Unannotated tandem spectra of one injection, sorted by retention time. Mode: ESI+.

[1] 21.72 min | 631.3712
314.3010;57
315.3700;100
615.4171;39

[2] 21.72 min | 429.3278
96.1050;10
149.9990;12
152.1990;12
164.0950;70
166.1310;100
175.8850;40
177.8480;65
179.8310;15
188.0290;16
189.7760;17
201.9590;14
303.3290;20
317.3760;14
331.3790;10
345.3610;9
359.3890;10
373.4080;11
401.4280;16

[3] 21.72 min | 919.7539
123.0800;7
184.0181;5
286.1481;4
339.2470;4
469.3450;27
470.3221;62
471.3611;100
471.9731;5
472.4250;89
473.3600;14
503.1930;5
723.9760;5

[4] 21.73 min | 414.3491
71.0970;5
177.0711;5
189.0760;26
190.1050;8
191.1950;6
203.0661;100
204.0560;9
205.0430;16
217.1000;6
218.2380;5
231.1190;4
245.1351;8
259.0861;7
308.3030;18

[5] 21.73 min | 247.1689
56.9731;31
95.0210;30
107.0171;25
109.0250;42
121.0440;36
135.1660;44
149.0630;93
158.9701;22
163.1331;38
165.0060;100
173.0680;25
175.1520;22
177.1301;94
191.1380;83
201.1120;24
205.1190;45
219.0620;28
228.9800;23

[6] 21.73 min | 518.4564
88.0981;51
104.0080;6
159.0141;100
265.1501;7
381.3680;85
420.2491;13
431.3460;12
459.3580;8
476.3800;5

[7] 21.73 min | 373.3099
56.9671;13
71.0440;10
95.0960;9
149.1220;13
163.0610;17
164.0511;14
164.9901;100
166.0961;59
176.0880;9
177.0571;19
178.0571;18
191.0470;21
192.0960;21
205.0830;19
206.1750;19
219.1560;10
220.1071;10
318.1190;11

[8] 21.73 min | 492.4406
71.0090;13
80.9880;15
83.0010;15
95.0571;14
109.1190;23
111.0930;25
123.1390;11
165.0381;34
165.8601;14
363.1091;11
364.2521;15
381.0920;86
420.2630;14
430.4280;87
437.2711;100
457.2771;10
475.3391;26
475.8621;11

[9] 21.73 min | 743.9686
68.9540;12
71.0260;6
73.9600;7
83.0501;22
97.0110;20
182.1281;6
240.2601;32
266.3040;14
412.6810;7
413.0430;8
470.0010;11
490.0180;100
496.7720;11
511.8770;15
534.0520;30
538.9161;20
620.9291;18
700.3680;14

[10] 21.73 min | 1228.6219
86.0860;8
138.0560;9
260.1930;11
371.0790;14
469.2190;11
478.5250;9
496.5000;9
620.4510;7
649.3830;7
671.3100;7
682.6570;18
707.9870;8
782.2780;100
783.6281;14
827.3600;7
845.2450;14
944.3280;8
999.6680;9

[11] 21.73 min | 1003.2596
165.0090;31
177.0220;23
356.7120;100
383.8540;21
384.8960;77
396.8210;22
398.7640;19
399.8461;29
400.7361;32
426.7600;31
429.4290;23
442.7300;36
468.8800;21
483.7040;23
484.7980;22
510.9420;34
526.1060;19
527.0210;37

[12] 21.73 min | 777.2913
81.0380;4
109.0380;6
184.0730;100
185.0580;21
239.2060;5
264.0771;10
282.1300;12
385.7200;5
427.8661;4
469.8751;7
511.9990;11
572.5851;7
594.4520;7
760.4271;5

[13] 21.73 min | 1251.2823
98.1180;10
126.1220;11
140.1350;4
154.1790;10
168.1461;18
196.0990;4
252.1991;100
269.2950;18
522.1551;8
729.9551;4
773.3550;4
1100.5481;7

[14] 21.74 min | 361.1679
56.9200;39
85.0420;24
95.0060;39
97.1170;24
109.1161;36
123.0591;25
128.9250;31
151.0800;51
165.0830;62
166.0350;46
167.0081;74
189.0480;35
193.0580;26
197.0401;38
213.0520;35
229.0061;100
279.0601;31
305.1580;41

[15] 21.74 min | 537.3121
149.0660;24
150.0251;10
166.9861;10
184.0051;9
281.0510;19
282.0060;16
298.9840;73
300.1340;84
327.1161;16
345.9531;8
360.0000;11
397.1161;36
415.9410;41
467.2631;100
469.4431;21
481.2120;9
481.5890;8
504.1470;9

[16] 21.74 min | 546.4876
83.0510;79
89.0320;18
97.0750;24
109.0860;39
110.9440;24
119.0800;29
121.0860;21
151.0870;21
184.0030;85
210.2041;100
227.2580;29
309.2500;36
410.3021;26
411.1950;21
488.2531;24
491.4410;36
529.4020;44
529.7870;20

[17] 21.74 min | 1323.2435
124.9540;5
140.1280;15
153.9860;7
168.1870;8
224.2110;100
224.7381;5
241.2980;13
285.1520;10
995.2640;4

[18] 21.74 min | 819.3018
83.0510;52
95.0440;60
97.1240;48
111.1230;27
121.0361;20
123.0701;24
132.9910;44
151.0350;24
165.0751;51
175.0851;16
184.0240;85
185.1120;17
221.1421;18
245.3040;49
263.1770;100
281.2470;50
299.1050;17
755.3450;24

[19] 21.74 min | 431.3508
167.2020;100
181.2151;6
191.2120;9
192.1950;9
193.1461;17
205.2370;9
206.2270;11
207.1830;24
217.2251;7
220.2110;8
221.1800;13
235.2400;8
249.2030;5
277.2740;4
291.3560;6
305.3351;5
403.4030;9
413.4370;8

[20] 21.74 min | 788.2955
69.0610;5
71.0630;6
81.1020;14
83.0620;8
85.0471;5
95.1240;24
97.0460;11
109.0920;14
114.0631;6
123.1430;8
184.0170;23
197.1980;14
266.2701;9
267.3021;100
292.3370;14
310.2541;84
489.8400;5
490.2720;5

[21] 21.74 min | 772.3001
68.9960;11
74.0330;6
83.0931;13
84.9930;4
97.0210;13
148.9641;5
167.0171;5
182.1361;5
184.0430;100
221.1440;11
224.9211;7
238.9881;13
294.2580;19
295.0440;6
299.0201;8
369.1440;5
490.0750;67
533.9161;13

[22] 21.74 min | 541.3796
429.3530;8
430.3101;23
485.3210;13
486.3430;100

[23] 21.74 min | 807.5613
86.0450;5
184.0741;100
185.0630;33
186.0811;19

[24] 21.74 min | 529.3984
56.9841;4
81.0530;5
104.1271;30
127.1470;16
184.1111;42
185.0690;12
369.2640;100
512.3680;10

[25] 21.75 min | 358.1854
57.0001;13
71.0660;8
81.0450;7
95.0430;10
99.0301;14
100.0441;6
109.1090;6
149.1060;21
163.0670;20
165.0470;100
175.0941;9
177.0551;23
191.0591;21
205.1290;18
219.1350;11
233.1351;6
331.2371;6
341.2281;7

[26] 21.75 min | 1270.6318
182.1970;10
485.0620;24
487.2070;10
491.2710;9
502.7260;12
583.0311;9
615.8350;10
625.5130;9
643.4060;8
662.2281;8
662.7640;12
794.7460;12
824.0780;81
824.3970;100
840.1320;13
884.1561;14
896.8240;8
992.1470;17

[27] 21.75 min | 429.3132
96.0160;9
111.9500;7
138.1150;6
150.0390;16
150.9680;7
152.0870;12
163.8700;55
166.0490;100
175.8210;36
177.7980;60
179.7980;14
188.0700;11
201.9380;12
303.3750;20
331.4100;9
359.3880;9
373.4380;11
401.4500;18

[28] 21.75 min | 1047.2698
163.0980;17
165.0060;67
356.7081;20
408.1270;17
412.8141;16
429.3711;100
430.4750;15
454.9921;30
495.9701;22
496.9170;30
512.0350;22
512.8130;14
537.8500;17
538.8831;49
578.7010;22
619.6860;23
620.9300;76
782.7961;18

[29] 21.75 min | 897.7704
165.1670;25
184.0991;35
205.2540;19
330.0171;18
335.1060;21
431.2010;18
431.7270;18
432.3940;35
449.2801;88
450.3931;100
451.3440;91
470.2110;27
510.2301;19
545.6940;19
555.5360;22
657.7430;19
667.3300;23
823.5320;21

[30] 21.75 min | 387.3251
56.9981;14
71.0401;12
95.0480;8
109.1280;8
149.0760;27
163.0010;20
165.0320;100
175.1440;11
177.0410;26
191.1290;19
205.0970;19
219.1610;8
224.8560;8
227.0840;13
233.1610;8
275.0031;7
331.1300;20
369.3221;10

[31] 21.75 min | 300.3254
54.9201;42
56.9970;74
58.0380;18
69.0061;86
71.0320;40
80.9550;13
83.0111;100
86.1051;22
89.0240;8
95.0821;8
97.0620;78
109.1330;8
111.0600;41
133.0350;10
187.2211;7
188.1160;10
202.0390;14
283.3020;95

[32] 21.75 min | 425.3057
69.0311;12
71.0620;32
81.0730;13
85.0510;20
94.9660;8
99.0930;8
109.0990;8
111.0300;9
139.1000;9
149.0730;10
155.0450;18
201.1560;10
203.0971;9
257.1050;12
313.2101;67
369.2520;100
407.3300;8
425.3030;87

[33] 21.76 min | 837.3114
84.1201;34
114.0300;20
123.0230;20
183.9371;100
185.1160;23
265.3250;76
310.3611;25
358.2630;33
391.4371;26
448.4791;41
469.3091;37
534.1641;22
548.1900;37
578.8251;19
650.7930;44
653.8620;30
761.5480;29
819.5730;35

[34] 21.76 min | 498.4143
57.9710;6
74.1060;6
85.0620;8
94.9340;6
104.0510;50
105.1140;16
109.0030;10
121.1530;7
123.1541;100
138.1230;38
177.0090;5
184.0500;76
184.9200;32
185.9760;13
213.9990;7
368.2320;7
445.4091;9
480.3570;31

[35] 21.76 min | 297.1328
54.9960;35
56.9690;70
69.0460;27
71.0040;14
73.0401;31
81.0060;25
82.9620;23
91.0260;23
93.0110;15
95.0990;14
97.0460;16
111.0171;13
133.0231;21
224.9790;34
226.0350;19
227.0311;100
228.9060;14
281.0891;16

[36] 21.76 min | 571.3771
68.9330;14
95.0860;27
109.1411;14
125.0820;96
371.3140;14
418.0070;22
418.3690;40
431.1920;14
444.3500;51
459.3011;35
460.2340;42
461.3440;49
469.3990;99
486.2940;29
487.3370;68
497.1430;16
515.3651;99
543.4100;100

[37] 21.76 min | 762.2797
71.0740;8
74.0241;6
149.1571;6
184.1220;100
211.0821;7
240.0700;9
241.2211;6
385.2851;8
401.2950;6
450.8151;7
489.9290;9
491.2930;8
529.2710;6
543.3380;7
646.4240;6
690.4710;7
718.8331;10
746.2620;19

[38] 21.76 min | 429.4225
58.9720;4
72.0210;13
112.1020;5
125.9020;4
140.0170;6
151.9650;12
163.8680;60
165.9490;100
173.8030;11
201.9000;7
261.3060;12
317.3870;12
359.4340;8
401.4340;17

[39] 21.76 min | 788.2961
81.0451;26
85.0580;8
95.1080;40
96.1090;12
97.0960;14
109.0930;23
110.0970;8
123.0990;15
137.0300;9
184.0441;81
185.1580;9
267.2120;39
268.3090;63
292.2350;9
293.2740;10
310.2690;53
311.2581;100
490.9310;8

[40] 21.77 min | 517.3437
221.0710;7
224.9550;6
239.0570;8
363.2191;11
404.3530;9
405.3000;17
419.2761;100
461.2971;21
475.2900;65

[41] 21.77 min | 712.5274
184.0470;100
649.4901;24

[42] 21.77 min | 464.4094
74.0580;10
149.0020;14
163.0591;8
165.0250;37
167.0920;7
171.0140;6
177.0290;13
178.1211;6
219.0571;6
341.1780;6
342.9001;10
359.9690;10
360.9660;53
408.3080;23
429.3930;100
430.9180;17
431.3090;8
446.2671;19

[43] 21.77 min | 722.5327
184.0511;100
185.1190;11
283.1840;6
469.3721;5

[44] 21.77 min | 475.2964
251.0910;7
307.1260;39
363.1841;100
419.3091;41

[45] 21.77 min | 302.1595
55.0300;10
98.9781;100
141.0840;7
213.0840;18

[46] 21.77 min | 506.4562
85.0480;5
88.0451;5
97.0571;6
123.0420;38
209.1291;7
242.9481;17
258.9230;5
271.0360;15
314.2931;23
314.7160;5
315.3311;100
395.2070;14
411.0131;9
447.2071;7
451.2880;47
471.3690;7
489.2950;13
489.7421;9

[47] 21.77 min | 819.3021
73.0360;11
141.9871;13
165.0640;10
178.1581;7
184.0340;100
189.0330;7
216.0110;7
246.0600;7
284.8270;7
340.0560;7
404.3621;8
417.0881;10
429.2700;10
635.6580;18
637.4910;23
639.4030;8
676.0100;7
715.9100;9

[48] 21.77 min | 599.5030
67.0041;10
81.0630;23
93.0821;4
95.0650;26
102.1230;4
107.0040;5
123.1450;16
133.0650;7
135.0780;6
149.1280;6
161.1440;5
263.2020;9
298.2440;5
385.0440;4
403.2681;6
487.2281;19
543.2661;16
599.5001;100

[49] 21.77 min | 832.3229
86.0590;5
149.0681;6
166.9590;9
184.0410;100
221.1940;7
221.9541;4
225.1151;5
236.3000;4
239.1810;15
285.0740;12
299.0220;33
341.0500;5
345.0600;7
355.0940;69
359.0000;13
415.1021;11
418.8531;4
687.4880;5

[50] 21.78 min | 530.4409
80.9920;6
119.0850;10
127.0940;12
128.0900;5
185.0231;6
307.1700;6
363.1451;45
369.3790;47
370.2780;100
419.2420;17
475.2110;5
513.3701;8

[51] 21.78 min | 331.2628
57.0511;26
80.9880;15
95.0250;16
99.1161;37
149.0791;100
149.9310;21
163.1131;23
165.0370;91
165.9841;87
177.0230;37
178.0120;25
191.0511;30
192.0241;25
206.1740;31
220.2061;19
276.2300;26
304.1950;15
314.2690;14

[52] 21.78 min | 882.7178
84.0420;22
148.9841;15
184.0300;100
202.0571;16
216.0410;16
284.9571;24
298.1691;22
435.3580;73
436.3351;79
449.5231;23
512.5330;16
581.4691;25
655.3151;20
668.3730;24
691.4960;24
705.4490;15
782.2720;16
782.8680;33

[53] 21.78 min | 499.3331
331.0520;5
387.2241;31
443.3180;100

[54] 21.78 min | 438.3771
56.9670;68
66.9840;29
69.0760;20
71.0451;62
81.1091;40
85.0640;34
95.0971;100
97.1230;15
109.1171;60
123.0841;27
133.0160;9
137.0270;7
183.1160;73
327.1990;48
341.1761;11
379.3290;42
383.1180;67
421.3690;9

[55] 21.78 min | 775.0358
267.2440;49
268.2851;100
311.3630;33
355.8350;16
383.7501;29
399.7470;25
425.9020;43
440.7960;20
466.8591;20
467.8810;44
482.8680;29
509.9750;86
513.7471;43
541.9010;39
551.9140;20
577.9320;24
604.9031;34
715.0170;44

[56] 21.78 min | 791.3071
184.0250;26
267.1901;67
268.2190;100
294.3620;8
310.1851;11
310.8590;4
311.2971;33
311.7840;6
609.4590;8
774.2261;4

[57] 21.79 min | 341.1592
54.9281;14
56.9880;7
71.0200;8
72.9900;41
91.0790;38
99.1281;100
324.9970;12

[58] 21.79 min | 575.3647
71.0710;4
109.0340;4
129.0010;4
137.1170;5
184.1180;5
407.3110;16
463.2010;100
519.3311;86
557.4921;5

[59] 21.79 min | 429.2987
83.9070;10
85.9230;17
97.9560;9
111.9360;7
165.1660;100
233.2531;28
247.3000;17
261.3180;14
275.3110;15
289.3250;17
303.3550;18
317.3890;12
331.3730;9
345.3871;8
359.3571;9
373.3930;11
401.4490;20
411.4290;11

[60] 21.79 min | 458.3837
56.9700;8
71.0540;16
88.0230;9
121.1230;7
127.1500;100
139.1090;7
143.0780;7
152.9950;7
181.0891;32
185.0480;11
199.0961;20
203.0670;27
217.1900;8
308.3340;40
315.0771;8
402.0600;9
402.4731;8
440.3141;9

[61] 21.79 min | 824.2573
109.0081;5
183.9881;100
185.0901;11
185.9891;10
285.3520;4
641.2510;4
765.3491;7

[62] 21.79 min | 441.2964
56.9590;9
69.0871;6
81.0281;9
83.0711;8
94.9940;7
97.0770;6
99.0561;100
109.1121;9
123.1290;6
158.9930;18
181.0780;10
217.0860;6
265.2880;6
315.2130;13
341.3490;7
352.1270;39
381.3230;14
385.1390;12

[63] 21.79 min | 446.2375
57.0101;36
69.0300;37
71.0350;29
81.0611;30
83.0700;37
95.0701;32
97.0981;33
99.0370;100
111.1281;26
139.0670;90
140.0310;31
149.0910;29
165.0630;40
203.0661;49
204.0491;50
290.3361;29
308.2981;40
360.0760;72

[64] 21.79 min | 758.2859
83.0811;5
184.0280;100
299.0861;17
355.1390;4
359.0871;5
414.9620;5
429.1460;6
476.0261;48
520.0290;30

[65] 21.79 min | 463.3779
165.0380;12
353.2310;6
360.8380;7
361.8920;9
409.2710;100
430.3120;19
432.0431;4
447.3760;7

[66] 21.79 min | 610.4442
73.0220;6
91.1140;6
149.0440;6
167.0950;4
221.0320;9
238.9500;19
284.9640;21
299.0660;16
355.0421;98
414.8990;6
469.3670;100

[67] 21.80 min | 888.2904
81.0560;12
83.0920;4
85.0291;4
95.0800;10
97.1261;8
109.1280;6
123.0871;5
137.1710;5
155.0600;16
249.2280;5
267.2090;15
292.2061;4
310.2971;100
314.3470;10
315.1350;4
441.3111;5
442.2111;4

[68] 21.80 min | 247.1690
54.9761;22
57.0120;11
57.9140;9
69.0011;44
73.0211;12
82.9890;27
98.9480;9
109.0130;9
110.9540;16
115.1040;100
146.1631;9
161.8921;31
168.8810;10
175.1290;9
186.1620;10
188.0321;10
203.2051;9
218.0241;19

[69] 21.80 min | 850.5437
72.9340;5
91.0650;8
167.0761;7
184.1020;100
224.9370;7
236.2951;16
284.8060;11
298.9550;9
299.2831;8
355.0670;46
429.1631;5
469.2680;6
490.4050;6
493.4881;8
508.5100;23
573.4590;88
667.5830;38
809.2350;5

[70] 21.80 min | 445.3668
57.0430;30
69.0071;30
83.0950;34
111.1320;30
121.0581;17
123.1251;19
139.0370;100
149.0811;32
163.0611;26
165.0420;41
177.1600;17
185.1160;22
193.1371;24
203.0730;82
204.0760;49
289.2950;22
307.3290;40
358.9760;34

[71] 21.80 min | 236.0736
55.9190;19
57.0230;44
58.0391;13
76.9370;17
95.1320;46
102.1340;8
104.1150;23
104.9990;17
121.0450;6
123.9860;5
133.0940;9
140.9850;67
158.9720;7
170.9991;6
179.1261;11
180.1050;39
190.0210;6
219.0201;100

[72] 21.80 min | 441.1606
56.9840;6
81.0180;5
95.0720;8
97.1030;6
99.0020;100
102.1040;6
109.0651;5
123.0700;9
158.9780;11
181.0861;8
203.1550;5
265.2740;6
315.0970;18
341.2491;9
352.1350;36
381.3200;15
385.0760;10
385.4490;6

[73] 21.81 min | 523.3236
184.0531;54
185.0500;20
314.2891;100
365.3221;15
381.3430;12
403.1001;6
463.3210;80
467.2721;5
505.3031;8
506.4320;48

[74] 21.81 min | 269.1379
55.9820;10
56.9630;51
69.0140;5
71.0760;34
80.9900;6
82.0900;5
85.0990;28
88.0500;5
94.9920;10
97.0991;5
99.0700;100
100.0630;54
109.0860;7
110.0530;8
121.1400;6
158.1071;22
228.0570;11
251.8931;6

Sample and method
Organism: Homo sapiens
MS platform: Orbitrap Eclipse
Study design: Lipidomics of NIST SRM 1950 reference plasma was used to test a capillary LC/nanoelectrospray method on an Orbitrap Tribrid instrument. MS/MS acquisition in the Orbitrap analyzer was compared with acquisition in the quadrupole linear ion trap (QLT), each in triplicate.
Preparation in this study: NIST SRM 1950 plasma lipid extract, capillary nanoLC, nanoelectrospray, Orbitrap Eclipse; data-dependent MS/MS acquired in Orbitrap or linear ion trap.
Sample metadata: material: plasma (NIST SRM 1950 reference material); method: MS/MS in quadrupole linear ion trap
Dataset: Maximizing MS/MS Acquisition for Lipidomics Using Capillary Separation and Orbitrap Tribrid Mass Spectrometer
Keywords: lipidomics, nanoLC, tribrid instrument
Repository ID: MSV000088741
